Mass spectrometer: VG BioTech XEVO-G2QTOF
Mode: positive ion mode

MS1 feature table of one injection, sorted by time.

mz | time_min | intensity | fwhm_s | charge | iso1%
502.253 | 3.21 | 7.8e2 | 1 | - | -
163.078 | 3.21 | 6.5e2 | 2 | - | -
427.137 | 3.21 | 1.2e3 | 4 | - | -
145.029 | 3.21 | 8.0e2 | 1 | - | -
434.238 | 3.21 | 5.4e2 | 2 | - | -
210.120 | 3.21 | 8.3e2 | 5 | - | -
149.096 | 3.21 | 7.5e2 | 3 | 1 | 13
155.070 | 3.21 | 6.5e2 | 3 | - | -
461.195 | 3.22 | 5.7e2 | 2 | - | -
127.075 | 3.22 | 1.6e3 | 4 | - | -
470.234 | 3.22 | 7.5e2 | 2 | - | -
370.120 | 3.22 | 5.4e2 | 3 | - | -
195.065 | 3.23 | 1.6e3 | 3 | - | -
407.075 | 3.23 | 1.2e3 | 3 | - | -
145.027 | 3.23 | 5.9e2 | 1 | - | -
409.187 | 3.24 | 9.8e2 | 1 | - | -
603.211 | 3.24 | 7.7e2 | 1 | 1 | 35
217.155 | 3.26 | 1.6e3 | 2 | 1 | 17
470.229 | 3.26 | 1.2e3 | 3 | 1 | 30
456.076 | 3.26 | 1.5e3 | 1 | - | -
279.139 | 3.26 | 7.5e2 | 1 | - | -
163.059 | 3.26 | 5.6e2 | 1 | - | -
127.039 | 3.26 | 8.4e2 | 3 | - | -
443.113 | 3.26 | 8.0e2 | 2 | - | -
810.344 | 3.26 | 7.8e2 | 2 | - | -
427.147 | 3.26 | 1.0e3 | 3 | - | -
858.226 | 3.27 | 7.2e2 | 2 | 1 | 36
410.185 | 3.27 | 6.9e2 | 2 | - | -
456.072 | 3.27 | 1.5e3 | 3 | - | -
265.088 | 3.27 | 1.0e3 | 1 | - | -
191.109 | 3.27 | 1.0e3 | 1 | - | -
145.049 | 3.27 | 9.1e2 | 3 | - | -
115.038 | 3.27 | 6.6e2 | 3 | - | -
85.029 | 3.27 | 6.3e2 | 0 | - | -
449.222 | 3.27 | 8.8e2 | 2 | - | -
631.202 | 3.27 | 8.7e2 | 2 | - | -
697.260 | 3.27 | 6.5e2 | 2 | - | -
409.184 | 3.27 | 2.0e3 | 3 | - | -
121.065 | 3.27 | 1.4e3 | 2 | 1 | 11
265.092 | 3.27 | 9.7e2 | 2 | - | -
403.162 | 3.27 | 9.7e2 | 2 | - | -
241.071 | 3.27 | 7.4e2 | 2 | - | -
425.140 | 3.27 | 6.6e2 | 1 | - | -
810.321 | 3.27 | 6.2e2 | 1 | - | -
205.088 | 3.27 | 6.2e2 | 2 | - | -
410.174 | 3.27 | 5.6e2 | 1 | - | -
589.205 | 3.27 | 6.2e2 | 1 | - | -
223.062 | 3.27 | 5.6e2 | 0 | - | -
133.049 | 3.28 | 8.0e2 | 2 | - | -
631.699 | 3.28 | 5.5e2 | 2 | 2 | 92
296.108 | 3.28 | 6.0e2 | 3 | - | -
279.138 | 3.28 | 6.7e2 | 0 | - | -
163.061 | 3.28 | 5.9e2 | 3 | - | -
97.028 | 3.28 | 1.1e3 | 3 | - | -
355.104 | 3.28 | 6.7e2 | 2 | - | -
259.082 | 3.28 | 1.7e3 | 2 | - | -
427.128 | 3.28 | 5.9e2 | 1 | - | -
158.964 | 3.29 | 5.8e2 | 0 | - | -
442.121 | 3.29 | 1.4e3 | 3 | - | -
472.245 | 3.30 | 1.8e3 | 4 | - | -
314.072 | 3.31 | 7.4e2 | 2 | - | -
395.072 | 3.31 | 5.7e2 | 3 | - | -
158.003 | 3.32 | 5.4e2 | 5 | - | -
500.244 | 3.33 | 5.6e2 | 1 | - | -
351.159 | 3.33 | 9.9e2 | 1 | - | -
178.054 | 3.33 | 5.4e2 | 2 | - | -
498.224 | 3.35 | 6.1e2 | 2 | - | -
167.107 | 3.35 | 5.7e2 | 3 | - | -
249.095 | 3.36 | 9.5e2 | 3 | - | -
427.137 | 3.36 | 9.0e2 | 4 | 1 | 18
407.133 | 3.36 | 6.4e2 | 1 | - | -
408.177 | 3.36 | 8.4e2 | 1 | - | -
503.271 | 3.36 | 5.5e2 | 1 | - | -
407.140 | 3.37 | 1.0e3 | 2 | 1 | 22
197.117 | 3.37 | 8.5e2 | 2 | - | -
536.265 | 3.37 | 6.6e2 | 3 | 1 | 42
377.145 | 3.38 | 1.0e3 | 2 | 1 | 30
407.136 | 3.38 | 9.3e2 | 1 | - | -
318.181 | 3.38 | 1.2e3 | 2 | - | -
181.049 | 3.38 | 1.0e3 | 3 | - | -
536.257 | 3.38 | 5.7e2 | 1 | - | -
624.284 | 3.38 | 1.4e3 | 3 | - | -
193.072 | 3.39 | 7.4e2 | 3 | 1 | 17
209.154 | 3.40 | 1.2e3 | 3 | - | -
329.105 | 3.40 | 6.5e2 | 1 | - | -
393.058 | 3.40 | 1.4e3 | 3 | - | -
353.087 | 3.40 | 1.7e3 | 3 | - | -
449.041 | 3.40 | 9.1e2 | 2 | - | -
385.114 | 3.40 | 7.6e2 | 2 | - | -
391.038 | 3.40 | 7.2e2 | 1 | - | -
383.097 | 3.40 | 1.2e3 | 2 | - | -
468.213 | 3.40 | 1.6e3 | 3 | - | -
193.070 | 3.40 | 8.7e2 | 1 | - | -
329.101 | 3.41 | 5.9e2 | 1 | - | -
356.104 | 3.41 | 5.4e2 | 3 | - | -
391.044 | 3.42 | 8.3e2 | 1 | - | -
181.046 | 3.42 | 5.4e2 | 2 | - | -
207.064 | 3.42 | 5.5e2 | 3 | - | -
149.022 | 3.42 | 1.1e3 | 3 | 1 | 12
500.238 | 3.43 | 9.0e2 | 3 | - | -
604.235 | 3.43 | 5.6e2 | 2 | - | -
471.222 | 3.43 | 6.3e2 | 0 | - | -
604.220 | 3.44 | 8.0e2 | 3 | 1 | 25
147.044 | 3.45 | 5.6e2 | 1 | - | -
201.163 | 3.47 | 7.9e2 | 3 | - | -
211.132 | 3.47 | 1.8e3 | 3 | 1 | 19
219.175 | 3.47 | 7.7e2 | 2 | - | -
400.218 | 3.47 | 1.2e3 | 2 | - | -
428.248 | 3.47 | 6.3e2 | 2 | - | -
193.121 | 3.48 | 5.9e2 | 1 | - | -
485.107 | 3.48 | 5.8e2 | 1 | - | -
329.104 | 3.48 | 1.8e3 | 3 | - | -
421.146 | 3.48 | 1.3e3 | 2 | 1 | 22
163.058 | 3.48 | 6.0e2 | 1 | - | -
295.102 | 3.49 | 5.9e2 | 3 | - | -
207.102 | 3.49 | 5.8e2 | 4 | - | -
141.054 | 3.50 | 7.7e2 | 3 | - | -
233.083 | 3.50 | 9.3e2 | 2 | - | -
503.250 | 3.50 | 5.4e2 | 1 | - | -
501.241 | 3.51 | 6.7e2 | 1 | - | -
421.148 | 3.51 | 8.7e2 | 1 | - | -
236.182 | 3.51 | 7.9e2 | 1 | - | -
534.243 | 3.51 | 6.2e2 | 2 | - | -
377.062 | 3.52 | 5.8e2 | 3 | - | -
500.241 | 3.52 | 1.3e3 | 3 | - | -
148.047 | 3.52 | 1.1e3 | 3 | - | -
135.080 | 3.52 | 6.5e2 | 1 | - | -
422.109 | 3.52 | 7.0e2 | 2 | - | -
293.102 | 3.54 | 6.8e2 | 5 | - | -
197.116 | 3.54 | 6.5e2 | 2 | - | -
158.961 | 3.54 | 1.4e3 | 10 | - | -
626.301 | 3.55 | 8.4e2 | 1 | - | -
500.238 | 3.55 | 6.9e2 | 2 | - | -
339.111 | 3.55 | 7.2e2 | 1 | - | -
158.002 | 3.55 | 6.0e2 | 6 | - | -
787.216 | 3.55 | 5.5e2 | 2 | - | -
485.103 | 3.55 | 1.2e3 | 0 | - | -
216.124 | 3.55 | 6.0e2 | 1 | - | -
181.049 | 3.56 | 8.4e2 | 3 | - | -
492.215 | 3.56 | 7.1e2 | 1 | - | -
338.098 | 3.57 | 6.4e2 | 1 | - | -
259.082 | 3.58 | 8.7e2 | 3 | - | -
241.068 | 3.58 | 5.6e2 | 1 | - | -
487.108 | 3.58 | 7.7e2 | 3 | - | -
501.068 | 3.58 | 6.6e2 | 2 | - | -
493.220 | 3.58 | 5.4e2 | 1 | - | -
464.176 | 3.58 | 1.8e3 | 3 | - | -
115.038 | 3.58 | 9.9e2 | 2 | - | -
145.050 | 3.58 | 6.7e2 | 3 | - | -
534.280 | 3.59 | 6.0e2 | 2 | - | -
127.039 | 3.59 | 6.3e2 | 3 | - | -
97.028 | 3.59 | 1.0e3 | 2 | - | -
121.028 | 3.59 | 8.4e2 | 3 | - | -
296.104 | 3.60 | 5.4e2 | 1 | - | -
469.133 | 3.60 | 8.1e2 | 4 | - | -
241.071 | 3.60 | 6.0e2 | 2 | - | -
177.055 | 3.60 | 7.1e2 | 2 | 1 | 17
493.212 | 3.61 | 6.0e2 | 1 | - | -
131.086 | 3.61 | 5.7e2 | 2 | - | -
141.054 | 3.63 | 5.8e2 | 3 | - | -
530.247 | 3.63 | 1.1e3 | 1 | 1 | 36
158.001 | 3.63 | 5.5e2 | 3 | - | -
688.253 | 3.63 | 9.2e2 | 1 | - | -
706.269 | 3.64 | 1.6e3 | 2 | 1 | 45
688.261 | 3.64 | 1.4e3 | 3 | - | -
201.164 | 3.64 | 1.4e3 | 3 | - | -
219.174 | 3.64 | 1.4e3 | 2 | - | -
345.134 | 3.64 | 6.1e2 | 2 | - | -
205.090 | 3.67 | 9.5e2 | 3 | - | -
499.254 | 3.67 | 6.4e2 | 2 | - | -
293.103 | 3.67 | 6.1e2 | 2 | - | -
316.166 | 3.67 | 1.6e3 | 3 | 1 | 19
235.180 | 3.68 | 8.7e2 | 1 | - | -
178.058 | 3.69 | 9.0e2 | 2 | - | -
369.118 | 3.69 | 1.8e3 | 2 | - | -
295.103 | 3.70 | 6.1e2 | 1 | - | -
477.310 | 3.70 | 6.0e2 | 1 | - | -
435.199 | 3.70 | 6.6e2 | 1 | - | -
470.085 | 3.70 | 5.4e2 | 1 | 1 | 47
462.233 | 3.70 | 1.2e3 | 2 | - | -
293.102 | 3.70 | 7.2e2 | 2 | - | -
369.119 | 3.71 | 1.1e3 | 1 | - | -
163.039 | 3.72 | 6.6e2 | 3 | - | -
499.253 | 3.72 | 6.5e2 | 2 | - | -
158.003 | 3.72 | 6.3e2 | 1 | - | -
519.198 | 3.72 | 8.0e2 | 2 | - | -
519.191 | 3.73 | 6.9e2 | 1 | - | -
625.381 | 3.73 | 1.7e3 | 2 | 1 | 26
383.095 | 3.74 | 7.0e2 | 2 | - | -
202.122 | 3.74 | 1.6e3 | 2 | - | -
934.259 | 3.74 | 7.6e2 | 1 | - | -
933.268 | 3.74 | 1.8e3 | 3 | - | -
131.086 | 3.74 | 5.4e2 | 2 | - | -
934.270 | 3.75 | 7.5e2 | 3 | 1 | 48
209.117 | 3.75 | 1.9e3 | 4 | - | -
806.391 | 3.75 | 5.8e2 | 1 | - | -
448.104 | 3.76 | 1.6e3 | 3 | - | -
441.249 | 3.76 | 6.4e2 | 1 | 1 | 24
813.349 | 3.76 | 6.3e2 | 1 | - | -
191.105 | 3.76 | 5.8e2 | 2 | - | -
202.125 | 3.76 | 1.1e3 | 1 | - | -
449.108 | 3.76 | 8.6e2 | 2 | - | -
816.822 | 3.76 | 7.2e2 | 1 | - | -
613.337 | 3.76 | 6.8e2 | 1 | - | -
163.076 | 3.76 | 5.8e2 | 2 | - | -
117.069 | 3.76 | 1.4e3 | 2 | - | -
223.096 | 3.76 | 1.0e3 | 3 | - | -
241.107 | 3.76 | 6.6e2 | 3 | 1 | 20
1014.445 | 3.76 | 6.0e2 | 1 | - | -
441.263 | 3.76 | 6.5e2 | 1 | - | -
195.101 | 3.77 | 1.5e3 | 3 | - | -
217.071 | 3.77 | 1.2e3 | 1 | - | -
808.344 | 3.77 | 9.7e2 | 2 | 2 | 72
177.090 | 3.77 | 8.1e2 | 3 | - | -
827.330 | 3.77 | 8.0e2 | 1 | - | -
205.086 | 3.77 | 7.7e2 | 5 | - | -
620.244 | 3.77 | 1.9e3 | 4 | - | -
396.194 | 3.77 | 1.3e3 | 3 | - | -
266.096 | 3.77 | 1.1e3 | 1 | - | -
1210.511 | 3.77 | 1.0e3 | 1 | - | -
169.050 | 3.77 | 6.3e2 | 2 | - | -
503.090 | 3.77 | 5.9e2 | 2 | - | -
1013.425 | 3.77 | 1.6e3 | 3 | - | -
73.028 | 3.77 | 5.7e2 | 3 | - | -
1408.114 | 3.77 | 5.5e2 | 3 | - | -
325.113 | 3.77 | 1.4e3 | 3 | 1 | 16
215.128 | 3.77 | 9.7e2 | 3 | - | -
922.420 | 3.77 | 9.4e2 | 3 | 1 | 28
818.333 | 3.77 | 9.4e2 | 3 | 2 | 52
491.211 | 3.77 | 8.2e2 | 1 | 1 | 24
1407.626 | 3.77 | 7.0e2 | 1 | - | -
933.286 | 3.77 | 5.7e2 | 1 | - | -
174.075 | 3.78 | 2.1e3 | 3 | 1 | 11
428.148 | 3.78 | 1.4e3 | 3 | - | -
193.049 | 3.78 | 1.2e3 | 3 | - | -
264.151 | 3.78 | 1.1e3 | 3 | - | -
660.278 | 3.78 | 6.5e2 | 2 | - | -
165.053 | 3.78 | 5.5e2 | 1 | - | -
816.834 | 3.78 | 1.5e3 | 3 | 1 | 73
815.835 | 3.78 | 9.3e2 | 2 | - | -
199.059 | 3.78 | 8.0e2 | 2 | - | -
438.238 | 3.78 | 5.4e2 | 1 | 1 | 28
391.123 | 3.78 | 1.4e3 | 2 | - | -
245.138 | 3.78 | 1.4e3 | 3 | - | -
157.048 | 3.78 | 1.1e3 | 3 | - | -
227.128 | 3.78 | 8.4e2 | 2 | - | -
359.170 | 3.78 | 1.3e3 | 3 | - | -
1012.934 | 3.78 | 9.3e2 | 1 | - | -
491.222 | 3.78 | 5.6e2 | 1 | - | -
559.200 | 3.78 | 5.5e2 | 1 | - | -
657.335 | 3.78 | 9.6e2 | 3 | - | -
1210.506 | 3.78 | 8.5e2 | 1 | - | -
227.125 | 3.78 | 8.3e2 | 3 | - | -
1210.017 | 3.78 | 7.3e2 | 3 | 2 | 120
1315.597 | 3.78 | 5.4e2 | 2 | - | -
155.106 | 3.78 | 1.0e3 | 2 | - | -
1012.919 | 3.78 | 8.4e2 | 3 | - | -
503.085 | 3.78 | 5.6e2 | 3 | - | -
223.060 | 3.79 | 1.9e3 | 3 | 1 | 13
1013.930 | 3.79 | 1.2e3 | 3 | 2 | 141
821.334 | 3.79 | 1.0e3 | 1 | - | -
1236.464 | 3.79 | 8.4e2 | 3 | - | -
842.307 | 3.79 | 7.9e2 | 1 | - | -
528.238 | 3.79 | 1.8e3 | 2 | 1 | 20
217.070 | 3.79 | 1.1e3 | 3 | - | -
391.118 | 3.79 | 1.1e3 | 1 | - | -
827.325 | 3.79 | 9.6e2 | 3 | - | -
690.304 | 3.79 | 8.1e2 | 1 | - | -
603.267 | 3.79 | 7.7e2 | 3 | - | -
491.214 | 3.79 | 7.0e2 | 1 | - | -
85.028 | 3.79 | 1.7e3 | 4 | - | -
933.268 | 3.79 | 1.1e3 | 1 | - | -
260.084 | 3.79 | 1.0e3 | 3 | - | -
438.231 | 3.79 | 5.8e2 | 1 | - | -
277.092 | 3.79 | 2.0e3 | 4 | - | -
1210.517 | 3.79 | 8.9e2 | 1 | 1 | 89
621.240 | 3.79 | 8.8e2 | 4 | - | -
165.054 | 3.79 | 6.3e2 | 1 | - | -
197.115 | 3.79 | 5.8e2 | 1 | - | -
817.337 | 3.80 | 1.7e3 | 4 | - | -
806.398 | 3.80 | 1.0e3 | 2 | - | -
821.325 | 3.80 | 6.3e2 | 1 | - | -
659.269 | 3.80 | 1.7e3 | 1 | - | -
590.201 | 3.80 | 7.7e2 | 3 | 1 | 46
1014.940 | 3.80 | 6.8e2 | 3 | - | -
842.284 | 3.80 | 1.6e3 | 4 | - | -
611.259 | 3.80 | 5.7e2 | 3 | - | -
148.046 | 3.80 | 7.9e2 | 2 | - | -
266.097 | 3.80 | 7.5e2 | 1 | - | -
325.116 | 3.80 | 6.2e2 | 1 | - | -
339.108 | 3.81 | 1.3e3 | 3 | - | -
414.165 | 3.81 | 6.2e2 | 2 | - | -
620.746 | 3.81 | 1.0e3 | 4 | 1 | 45
449.108 | 3.81 | 7.6e2 | 4 | - | -
843.285 | 3.81 | 6.5e2 | 2 | - | -
501.091 | 3.81 | 5.9e2 | 2 | - | -
245.140 | 3.81 | 9.1e2 | 2 | - | -
843.297 | 3.81 | 7.1e2 | 1 | 1 | 42
543.221 | 3.81 | 9.4e2 | 1 | - | -
422.155 | 3.81 | 5.8e2 | 0 | - | -
209.119 | 3.81 | 5.6e2 | 1 | - | -
417.172 | 3.81 | 1.2e3 | 2 | - | -
806.406 | 3.81 | 9.5e2 | 1 | - | -
933.274 | 3.82 | 1.0e3 | 1 | - | -
689.272 | 3.82 | 6.8e2 | 1 | - | -
448.103 | 3.82 | 1.8e3 | 3 | - | -
435.148 | 3.82 | 1.2e3 | 5 | 1 | 23
219.173 | 3.82 | 8.7e2 | 2 | 1 | 15
422.150 | 3.82 | 7.4e2 | 2 | - | -
201.165 | 3.83 | 7.7e2 | 2 | - | -
219.171 | 3.83 | 8.0e2 | 1 | - | -
963.270 | 3.83 | 7.6e2 | 2 | - | -
167.106 | 3.84 | 6.7e2 | 1 | - | -
163.039 | 3.84 | 1.3e3 | 3 | - | -
606.277 | 3.84 | 6.5e2 | 1 | - | -
316.165 | 3.84 | 6.8e2 | 2 | - | -
158.961 | 3.85 | 8.8e2 | 6 | - | -
309.082 | 3.85 | 7.7e2 | 1 | - | -
448.099 | 3.85 | 7.9e2 | 1 | - | -
207.101 | 3.85 | 7.8e2 | 2 | - | -
413.218 | 3.85 | 6.4e2 | 1 | 1 | 25
153.127 | 3.86 | 1.3e3 | 3 | 1 | 17
107.085 | 3.86 | 7.4e2 | 2 | - | -
327.091 | 3.87 | 1.8e3 | 2 | 1 | 14
500.275 | 3.87 | 1.7e3 | 3 | - | -
371.147 | 3.87 | 7.6e2 | 2 | - | -
448.103 | 3.87 | 6.8e2 | 1 | - | -
189.091 | 3.87 | 8.9e2 | 4 | - | -
606.262 | 3.87 | 7.7e2 | 2 | - | -
219.083 | 3.88 | 5.5e2 | 2 | - | -
422.198 | 3.88 | 1.0e3 | 2 | 1 | 16
625.381 | 3.88 | 7.5e2 | 1 | - | -
624.284 | 3.88 | 1.5e3 | 2 | - | -
219.081 | 3.88 | 6.2e2 | 1 | - | -
309.079 | 3.88 | 1.4e3 | 5 | - | -
501.278 | 3.88 | 7.5e2 | 2 | - | -
158.002 | 3.88 | 5.5e2 | 3 | - | -
327.090 | 3.89 | 1.7e3 | 4 | - | -
606.274 | 3.89 | 1.2e3 | 4 | 1 | 27
207.101 | 3.89 | 8.9e2 | 2 | - | -
1018.465 | 3.89 | 5.8e2 | 1 | - | -
440.242 | 3.89 | 1.2e3 | 1 | - | -
201.163 | 3.89 | 5.8e2 | 2 | - | -
448.109 | 3.89 | 5.6e2 | 1 | - | -
467.229 | 3.89 | 1.4e3 | 2 | - | -
463.326 | 3.89 | 6.2e2 | 2 | - | -
606.284 | 3.89 | 5.6e2 | 1 | - | -
434.151 | 3.90 | 7.5e2 | 3 | - | -
583.222 | 3.90 | 1.7e3 | 4 | - | -
413.218 | 3.90 | 7.6e2 | 3 | - | -
301.034 | 3.91 | 1.1e3 | 3 | - | -
177.054 | 3.91 | 2.0e3 | 4 | - | -
97.029 | 3.91 | 5.9e2 | 3 | - | -
182.081 | 3.91 | 8.2e2 | 2 | - | -
219.177 | 3.91 | 5.5e2 | 1 | - | -
315.141 | 3.92 | 1.4e3 | 4 | - | -
259.083 | 3.92 | 9.7e2 | 3 | - | -
450.111 | 3.92 | 5.9e2 | 1 | - | -
448.107 | 3.92 | 6.8e2 | 3 | - | -
360.107 | 3.93 | 5.5e2 | 4 | - | -
201.164 | 3.93 | 9.4e2 | 3 | - | -
305.057 | 3.93 | 5.8e2 | 1 | - | -
476.192 | 3.93 | 8.0e2 | 2 | - | -
608.290 | 3.93 | 1.3e3 | 3 | 1 | 35
441.259 | 3.93 | 6.8e2 | 1 | - | -
406.204 | 3.93 | 5.9e2 | 3 | - | -
467.103 | 3.93 | 6.4e2 | 1 | - | -
743.305 | 3.93 | 6.2e2 | 3 | - | -
700.257 | 3.94 | 5.9e2 | 1 | - | -
626.297 | 3.94 | 7.0e2 | 3 | 1 | 44
774.255 | 3.94 | 9.1e2 | 2 | - | -
774.262 | 3.94 | 1.1e3 | 1 | - | -
476.193 | 3.95 | 9.7e2 | 2 | - | -
500.277 | 3.95 | 1.3e3 | 3 | - | -
774.271 | 3.96 | 8.0e2 | 2 | - | -
315.144 | 3.97 | 8.2e2 | 1 | - | -
606.273 | 3.97 | 6.7e2 | 1 | - | -
263.153 | 3.98 | 6.5e2 | 1 | - | -
135.081 | 3.98 | 6.1e2 | 1 | - | -
145.049 | 3.99 | 5.8e2 | 1 | - | -
606.278 | 3.99 | 7.0e2 | 1 | - | -
263.148 | 4.00 | 7.0e2 | 3 | - | -
578.204 | 4.00 | 5.6e2 | 2 | - | -
169.085 | 4.00 | 6.6e2 | 1 | - | -
182.082 | 4.00 | 5.8e2 | 2 | - | -
252.087 | 4.00 | 1.3e3 | 3 | - | -
209.117 | 4.00 | 7.2e2 | 1 | - | -
345.148 | 4.01 | 6.2e2 | 3 | - | -
209.119 | 4.01 | 5.5e2 | 2 | - | -
358.205 | 4.03 | 6.8e2 | 3 | - | -
459.308 | 4.03 | 6.0e2 | 1 | - | -
375.179 | 4.03 | 7.4e2 | 2 | - | -
158.961 | 4.04 | 1.2e3 | 4 | - | -
611.158 | 4.04 | 7.1e2 | 1 | - | -
752.335 | 4.05 | 8.6e2 | 2 | - | -
219.173 | 4.06 | 8.8e2 | 3 | - | -
182.189 | 4.06 | 7.5e2 | 2 | - | -
303.045 | 4.06 | 6.4e2 | 1 | - | -
158.002 | 4.06 | 6.2e2 | 1 | - | -
219.175 | 4.06 | 9.8e2 | 2 | - | -
